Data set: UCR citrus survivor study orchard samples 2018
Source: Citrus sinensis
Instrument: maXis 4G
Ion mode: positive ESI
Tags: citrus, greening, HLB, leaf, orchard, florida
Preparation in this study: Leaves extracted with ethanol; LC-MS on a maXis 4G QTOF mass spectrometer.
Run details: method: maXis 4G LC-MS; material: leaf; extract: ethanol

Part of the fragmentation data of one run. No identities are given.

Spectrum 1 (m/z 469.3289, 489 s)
(469.329,100)
(319.261,11)
(467.313,6)
(229.089,6)
(243.103,5)
(120.091,4)
(320.265,4)
(245.113,3)
(453.337,3)
(358.836,3)
(189.007,3)
(108.086,3)
(136.989,2)
(399.074,2)
(187.037,2)
(123.081,2)
(228.820,2)
(263.243,2)
(435.328,2)
(205.164,2)
(360.087,2)
(300.143,2)

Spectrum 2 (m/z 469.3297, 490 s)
(469.329,100)
(467.313,14)
(229.085,13)
(317.176,12)
(310.154,11)
(151.073,11)
(133.085,10)
(453.338,9)
(467.257,8)
(123.043,8)
(245.113,8)
(425.340,7)
(319.257,7)
(339.309,6)
(446.731,6)
(449.312,6)
(357.117,6)
(118.921,6)
(204.009,6)
(84.080,6)
(110.976,6)
(163.141,6)

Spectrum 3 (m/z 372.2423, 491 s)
(372.243,100)
(370.365,73)
(142.157,38)
(317.181,17)
(131.001,16)
(261.221,11)
(335.186,10)
(196.122,8)
(151.146,7)
(353.233,7)
(202.182,6)
(353.274,6)
(93.066,6)
(141.059,5)
(131.087,5)
(332.304,5)
(343.089,5)
(242.141,5)
(119.092,5)
(136.118,4)
(95.084,4)
(79.053,4)

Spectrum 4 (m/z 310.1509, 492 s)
(229.086,100)
(310.148,49)
(289.084,21)
(257.082,15)
(230.094,15)
(267.102,14)
(175.039,14)
(196.115,13)
(248.062,13)
(198.057,11)
(110.981,11)
(200.998,10)
(125.022,10)
(187.026,10)
(95.087,10)
(159.131,10)
(303.056,10)
(119.001,9)
(251.065,9)
(279.061,9)
(151.102,9)
(147.123,9)

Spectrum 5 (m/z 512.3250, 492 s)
(512.323,100)
(281.078,26)
(251.068,26)
(89.059,11)
(509.320,10)
(299.089,8)
(510.318,8)
(282.083,6)
(252.071,6)
(284.083,6)
(300.336,6)
(417.101,5)
(501.343,5)
(269.071,5)
(253.103,5)
(294.213,4)
(509.836,4)
(123.044,4)
(459.382,4)
(300.096,4)
(269.209,4)
(400.057,4)

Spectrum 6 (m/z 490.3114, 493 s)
(490.313,100)
(259.094,19)
(487.270,15)
(265.080,13)
(487.301,9)
(133.087,8)
(260.099,8)
(487.808,8)
(249.077,7)
(251.066,7)
(177.113,6)
(479.819,6)
(488.298,6)
(166.092,5)
(487.349,5)
(232.127,5)
(488.334,4)
(177.020,4)
(89.058,4)
(229.086,4)
(295.211,4)
(233.081,4)

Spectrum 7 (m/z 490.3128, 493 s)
(490.310,100)
(265.084,40)
(229.085,28)
(260.102,20)
(487.287,20)
(259.094,19)
(245.120,11)
(267.039,11)
(189.054,9)
(479.324,9)
(217.088,9)
(254.160,8)
(177.112,8)
(487.335,8)
(488.281,8)
(159.118,7)
(187.108,7)
(215.183,6)
(230.066,6)
(131.094,6)
(272.057,6)
(386.109,6)

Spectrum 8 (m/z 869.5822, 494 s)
(869.580,100)
(865.629,4)
(183.045,3)
(507.255,2)
(219.066,2)
(177.115,2)
(534.486,2)
(220.987,2)
(867.327,2)
(209.089,2)
(565.307,2)
(501.227,2)
(782.623,1)
(867.126,1)
(522.662,1)
(554.808,1)
(269.103,1)
(866.638,1)
(563.225,1)
(642.094,1)
(307.703,1)
(589.252,1)

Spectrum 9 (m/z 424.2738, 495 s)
(424.274,100)
(89.061,5)
(133.087,5)
(177.115,4)
(150.093,4)
(421.765,4)
(421.270,3)
(84.960,3)
(175.109,3)
(251.061,3)
(361.066,2)
(352.172,2)
(243.012,2)
(413.221,2)
(162.095,2)
(298.672,2)
(399.723,2)
(108.075,2)
(301.181,2)
(362.068,2)
(188.102,2)
(291.163,2)

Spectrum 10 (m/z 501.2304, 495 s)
(501.226,100)
(182.974,31)
(259.094,27)
(473.201,24)
(337.212,15)
(164.963,14)
(319.198,14)
(283.114,13)
(427.194,13)
(118.928,13)
(136.931,12)
(218.991,12)
(485.319,11)
(392.130,11)
(499.219,11)
(243.160,10)
(481.330,10)
(272.064,9)
(384.113,9)
(499.265,9)
(233.119,9)
(241.015,9)

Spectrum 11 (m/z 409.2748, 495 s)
(409.277,100)
(221.152,46)
(150.092,44)
(407.188,43)
(351.128,40)
(405.121,34)
(147.113,28)
(165.017,26)
(388.216,26)
(329.194,25)
(135.114,23)
(197.002,22)
(147.082,21)
(200.028,20)
(407.276,20)
(167.050,19)
(317.207,19)
(407.240,19)
(173.137,18)
(141.020,18)
(163.036,17)
(295.059,17)

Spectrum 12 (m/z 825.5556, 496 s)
(825.554,100)
(501.237,8)
(113.064,3)
(127.018,3)
(473.196,3)
(502.235,3)
(554.855,2)
(112.077,2)
(487.964,2)
(571.281,2)
(229.091,2)
(265.078,2)
(304.069,2)
(351.203,2)
(495.235,2)
(119.082,2)
(266.177,2)
(350.816,2)
(427.174,2)
(326.033,2)
(395.018,2)
(823.261,2)
